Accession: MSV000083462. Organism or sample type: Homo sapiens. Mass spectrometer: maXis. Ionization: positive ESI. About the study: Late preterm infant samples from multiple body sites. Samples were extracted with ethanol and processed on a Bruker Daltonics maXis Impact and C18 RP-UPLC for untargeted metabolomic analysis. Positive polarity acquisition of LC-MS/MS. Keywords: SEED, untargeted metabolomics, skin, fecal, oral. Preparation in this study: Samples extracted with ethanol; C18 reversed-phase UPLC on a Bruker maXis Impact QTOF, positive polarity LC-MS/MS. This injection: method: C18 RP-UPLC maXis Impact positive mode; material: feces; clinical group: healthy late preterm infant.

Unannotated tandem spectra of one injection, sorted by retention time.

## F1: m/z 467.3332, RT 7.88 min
peak_list = [(130.069,5),(132.085,6),(146.062,15),(147.065,4),(159.095,36),(188.074,100),(189.077,11),(205.102,11),(383.336,5),(453.346,12),(465.337,16)]

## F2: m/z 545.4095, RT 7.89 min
peak_list = [(89.063,1),(95.088,1),(117.092,1),(133.089,1),(144.081,1),(177.115,1),(267.126,1),(289.170,1),(337.110,1),(377.219,1),(543.367,1),(545.410,100)]

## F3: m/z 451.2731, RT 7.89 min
peak_list = [(89.062,9),(121.105,3),(133.089,6),(147.118,3),(149.099,4),(161.138,3),(167.042,4),(177.115,4),(205.162,3),(323.264,4),(383.339,3),(395.209,9),(413.310,3),(415.306,4),(425.347,3),(435.330,4),(449.296,3),(449.329,4),(451.273,100)]

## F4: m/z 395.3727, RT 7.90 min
peak_list = [(81.073,23),(93.072,13),(95.087,29),(105.072,28),(107.089,25),(109.103,18),(117.072,11),(119.087,22),(121.104,15),(123.120,15),(131.088,21),(133.104,43),(135.120,11),(145.104,100),(146.107,10),(147.119,59),(157.104,24),(159.120,80),(160.124,12),(161.135,19),(173.135,31),(185.134,12),(187.151,10),(199.152,28),(213.168,14),(241.199,10),(255.215,13),(395.372,53)]

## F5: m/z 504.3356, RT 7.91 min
peak_list = [(501.383,100),(502.386,43),(504.334,28)]

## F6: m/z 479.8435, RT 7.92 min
peak_list = [(89.062,67),(105.074,34),(107.087,22),(133.088,100),(144.081,21),(177.115,51),(221.141,21),(333.194,47),(377.220,27),(477.274,21),(477.322,47)]

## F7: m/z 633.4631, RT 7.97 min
peak_list = [(133.087,3),(177.123,1),(178.122,1),(211.140,1),(289.261,2),(292.233,1),(317.216,1),(321.244,1),(333.274,1),(335.226,1),(337.115,2),(412.297,1),(630.405,2),(630.443,3),(631.396,4),(631.463,7),(633.465,100)]

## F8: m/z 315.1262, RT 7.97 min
peak_list = [(105.036,37),(149.062,100),(150.066,11)]

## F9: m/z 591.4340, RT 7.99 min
peak_list = [(411.368,100),(412.371,34),(413.376,6),(429.378,4),(589.435,41)]

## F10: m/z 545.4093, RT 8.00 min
peak_list = [(121.067,1),(133.087,1),(161.138,1),(233.077,1),(245.071,1),(249.148,1),(337.107,2),(383.292,1),(494.004,1),(505.345,1),(542.337,1),(542.410,1),(543.366,1),(545.410,100)]

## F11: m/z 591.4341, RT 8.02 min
peak_list = [(411.367,100),(412.371,35),(413.373,5),(589.437,30)]

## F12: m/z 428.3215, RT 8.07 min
peak_list = [(120.083,100),(121.086,10),(131.051,4),(149.062,4),(166.089,48),(167.091,5),(340.281,5)]

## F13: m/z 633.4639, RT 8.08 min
peak_list = [(177.115,2),(317.211,2),(319.229,2),(320.261,2),(321.244,4),(333.172,2),(335.224,14),(336.226,2),(337.108,2),(337.236,2),(339.248,2),(340.267,9),(341.272,2),(353.235,3),(378.267,17),(379.269,2),(412.292,2),(563.350,4),(613.453,3),(614.453,3),(615.469,3),(616.465,2),(630.369,2),(630.443,13),(631.381,5),(631.460,37),(633.466,100)]

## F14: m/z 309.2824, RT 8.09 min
peak_list = [(69.073,27),(79.058,20),(81.072,82),(83.088,55),(91.056,35),(93.072,44),(95.088,100),(97.067,29),(97.103,31),(105.071,29),(107.087,48),(109.067,18),(109.103,90),(111.082,18),(119.088,54),(121.103,44),(123.119,33),(133.103,75),(135.120,32),(137.098,26),(137.134,26),(147.119,50),(149.134,23),(161.134,50),(163.151,24),(175.150,22),(245.230,45),(263.240,27)]

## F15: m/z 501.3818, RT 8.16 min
peak_list = [(125.100,5),(498.291,5),(499.308,3),(499.346,8),(501.382,100)]

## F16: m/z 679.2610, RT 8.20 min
peak_list = [(184.078,4),(337.109,57),(338.112,10),(365.141,100),(366.143,24)]

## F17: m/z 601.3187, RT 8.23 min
peak_list = [(177.030,3),(179.070,14),(180.075,2),(259.037,16),(260.041,2),(315.101,41),(316.103,5),(443.186,4),(471.180,10),(472.183,2),(499.249,12),(500.253,3),(501.265,4),(527.244,18),(528.249,5),(545.255,15),(546.258,5),(601.318,100)]

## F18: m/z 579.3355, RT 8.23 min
peak_list = [(152.997,8),(162.982,8),(180.993,41),(199.003,8),(216.993,6),(219.008,7),(235.003,32),(237.056,10),(244.988,20),(262.998,100),(264.003,9),(293.118,4),(319.061,15),(375.124,5),(393.135,4),(449.200,6)]

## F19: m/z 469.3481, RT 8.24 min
peak_list = [(130.067,5),(132.083,5),(144.083,4),(146.062,15),(159.094,35),(188.074,100),(189.077,11),(205.100,14)]

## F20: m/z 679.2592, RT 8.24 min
peak_list = [(184.077,4),(337.109,54),(338.112,11),(365.140,100),(366.144,20)]

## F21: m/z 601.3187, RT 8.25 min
peak_list = [(177.031,3),(179.070,13),(259.038,14),(260.041,2),(315.101,39),(316.104,6),(397.107,2),(443.186,3),(445.196,2),(471.182,9),(472.187,2),(499.250,11),(500.252,3),(501.264,5),(527.244,14),(528.249,4),(545.255,16),(546.259,4),(601.319,100)]

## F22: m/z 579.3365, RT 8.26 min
peak_list = [(152.997,6),(162.982,8),(180.992,50),(199.003,8),(216.993,8),(219.008,9),(235.003,32),(237.055,12),(244.988,19),(262.999,100),(264.002,9),(319.061,16),(375.125,5),(393.136,5),(449.199,7)]

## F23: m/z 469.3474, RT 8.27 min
peak_list = [(130.067,4),(132.082,6),(146.062,19),(147.067,4),(159.094,38),(188.073,100),(189.077,16),(205.101,11),(466.537,7)]

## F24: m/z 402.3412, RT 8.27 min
peak_list = [(121.067,100),(122.070,11),(138.093,16),(399.318,7),(400.316,4),(402.342,9)]

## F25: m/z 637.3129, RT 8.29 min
peak_list = [(147.118,6),(337.028,17),(393.090,33),(394.094,4),(469.123,4),(525.186,28),(526.188,8),(581.249,100),(582.253,31),(583.255,6),(637.312,39)]

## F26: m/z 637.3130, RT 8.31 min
peak_list = [(147.119,10),(239.051,5),(337.028,30),(393.090,37),(394.095,7),(469.124,6),(525.186,33),(526.190,9),(581.249,100),(582.253,31),(583.254,7),(637.313,34)]

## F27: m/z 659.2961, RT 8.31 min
peak_list = [(337.108,3),(391.170,2),(583.263,5),(639.314,2),(656.428,2),(657.327,2),(657.378,2),(657.460,20),(659.295,100)]

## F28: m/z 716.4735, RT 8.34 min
peak_list = [(133.088,6),(184.076,100),(264.273,5),(399.216,8),(716.472,74)]

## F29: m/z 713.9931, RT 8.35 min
peak_list = [(89.062,24),(97.105,6),(117.094,7),(133.089,35),(134.091,6),(144.081,19),(177.115,34),(184.076,100),(188.103,11),(232.131,6),(252.268,11),(264.272,16),(282.283,9),(283.263,8),(309.194,7),(333.191,14),(365.139,10),(377.228,11),(399.174,8),(399.216,47),(400.217,10),(506.499,8),(518.507,6),(710.507,6),(711.475,9),(711.551,6),(712.475,11),(714.001,6)]

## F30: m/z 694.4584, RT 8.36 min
peak_list = [(85.104,2),(89.062,4),(131.073,1),(133.088,9),(144.078,5),(166.095,3),(177.115,4),(184.075,22),(185.078,2),(188.106,3),(215.119,1),(221.144,2),(254.147,1),(264.275,2),(333.192,3),(337.108,4),(365.137,2),(375.203,1),(377.220,2),(421.248,2),(507.282,1),(691.502,18),(692.507,10),(694.459,100)]

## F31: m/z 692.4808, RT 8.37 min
peak_list = [(71.089,6),(89.062,9),(133.088,29),(166.091,5),(177.113,13),(184.076,100),(188.105,6),(337.108,14),(421.240,4),(689.441,6),(689.487,9)]

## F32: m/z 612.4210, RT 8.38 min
peak_list = [(117.093,4),(141.093,1),(151.110,2),(153.130,2),(155.074,1),(180.985,1),(195.138,1),(215.132,2),(233.180,2),(263.236,1),(269.136,3),(279.237,3),(283.276,2),(315.102,2),(317.175,2),(371.249,2),(389.249,2),(447.296,1),(505.332,2),(563.380,2),(609.342,4),(609.419,7),(609.474,1),(609.920,2),(610.346,3),(610.424,3),(612.422,100)]

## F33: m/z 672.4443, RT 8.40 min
peak_list = [(89.063,3),(133.088,11),(135.085,2),(144.083,2),(166.093,5),(173.135,2),(177.114,7),(184.078,3),(232.134,3),(313.121,2),(322.242,2),(337.112,2),(369.189,3),(377.216,5),(669.336,2),(669.440,6),(670.445,3),(672.443,100)]

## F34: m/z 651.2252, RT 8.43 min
peak_list = [(337.108,100),(338.112,20)]

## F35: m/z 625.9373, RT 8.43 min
peak_list = [(540.010,6),(541.014,8),(622.035,29),(623.039,100),(624.040,18)]

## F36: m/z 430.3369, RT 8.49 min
peak_list = [(120.083,100),(121.085,6),(166.089,37),(167.091,4),(427.342,14),(428.347,6)]

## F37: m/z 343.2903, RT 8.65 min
peak_list = [(105.035,100),(106.039,13),(163.078,92),(164.080,18),(184.074,31),(264.272,25),(265.271,5),(340.395,5),(341.270,6)]

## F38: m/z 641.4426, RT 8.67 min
peak_list = [(117.095,3),(171.105,2),(175.132,3),(283.268,4),(305.160,2),(313.200,3),(331.208,2),(337.112,3),(389.251,2),(447.299,3),(505.339,2),(621.420,2),(638.438,2),(638.515,2),(639.458,4),(641.443,100)]

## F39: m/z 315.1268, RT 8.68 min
peak_list = [(105.035,38),(149.062,100),(150.065,12)]

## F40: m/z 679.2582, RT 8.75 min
peak_list = [(337.107,45),(338.111,11),(365.139,100),(366.142,22)]

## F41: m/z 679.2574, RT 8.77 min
peak_list = [(337.107,47),(338.112,10),(365.139,100),(366.143,22)]

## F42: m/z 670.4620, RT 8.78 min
peak_list = [(99.079,2),(117.092,5),(175.135,3),(186.126,2),(280.266,2),(313.199,2),(338.113,2),(389.254,3),(447.305,2),(503.328,2),(505.349,1),(563.379,2),(650.615,2),(667.465,3),(667.520,6),(668.442,2),(668.515,5),(668.926,2),(670.463,100)]

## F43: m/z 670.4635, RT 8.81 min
peak_list = [(81.033,1),(117.092,4),(133.089,1),(157.105,2),(175.136,3),(177.107,1),(186.128,2),(233.178,2),(255.157,1),(280.262,1),(298.277,1),(313.198,1),(389.257,3),(390.246,1),(447.298,3),(448.295,1),(505.340,2),(506.346,1),(563.383,3),(564.380,1),(621.429,1),(650.613,2),(667.452,1),(667.512,3),(668.441,1),(668.518,2),(668.939,1),(670.463,100)]

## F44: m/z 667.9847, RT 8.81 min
peak_list = [(95.086,27),(115.078,31),(117.093,100),(157.118,26),(175.137,93),(184.077,15),(186.126,33),(233.176,36),(255.155,23),(262.253,25),(280.267,40),(311.306,16),(313.207,20),(331.208,25),(371.242,29),(389.254,52),(445.281,18),(447.297,61),(448.304,17),(505.335,48),(506.342,14),(563.379,29),(621.428,33),(650.619,29),(651.621,19),(665.466,30)]

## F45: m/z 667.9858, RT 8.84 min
peak_list = [(99.083,16),(108.089,12),(115.078,20),(117.093,100),(133.087,18),(157.104,21),(157.126,18),(175.137,52),(176.139,13),(177.117,18),(186.126,32),(233.180,33),(262.254,14),(280.267,32),(298.275,15),(313.207,16),(331.216,25),(389.258,74),(407.210,14),(447.298,54),(505.336,48),(506.347,26),(563.386,42),(621.424,48),(622.417,23),(650.621,25),(665.478,28),(666.434,13)]

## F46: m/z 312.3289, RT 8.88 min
peak_list = [(88.078,19),(105.035,11),(149.061,37),(150.064,2),(310.311,4),(312.329,100)]

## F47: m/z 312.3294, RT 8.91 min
peak_list = [(88.078,16),(105.035,25),(149.062,61),(150.064,3),(310.314,3),(312.330,100)]

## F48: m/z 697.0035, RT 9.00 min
peak_list = [(89.063,17),(99.083,26),(108.089,20),(117.092,100),(118.097,16),(133.088,26),(157.105,27),(175.135,90),(177.114,15),(184.075,95),(186.126,42),(215.147,13),(233.177,64),(255.160,15),(313.200,24),(331.216,32),(389.255,40),(447.295,88),(448.304,18),(487.321,15),(505.338,54),(563.393,35),(564.388,25),(621.424,40),(679.471,36),(694.457,13),(695.188,13),(695.472,23)]

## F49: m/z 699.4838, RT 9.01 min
peak_list = [(184.075,100),(699.485,57)]

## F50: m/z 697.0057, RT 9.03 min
peak_list = [(99.082,18),(117.093,100),(157.106,21),(157.125,14),(175.135,48),(176.140,13),(184.076,25),(186.127,16),(233.175,26),(291.218,13),(313.203,17),(331.208,21),(337.107,11),(371.242,17),(389.256,45),(390.259,14),(447.295,47),(448.296,12),(505.340,50),(506.344,15),(563.376,32),(564.377,12),(621.417,25),(622.423,12),(679.469,32),(680.466,13),(693.457,12),(695.478,19)]

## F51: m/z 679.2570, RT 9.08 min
peak_list = [(337.108,46),(338.110,9),(365.139,100),(366.143,23)]
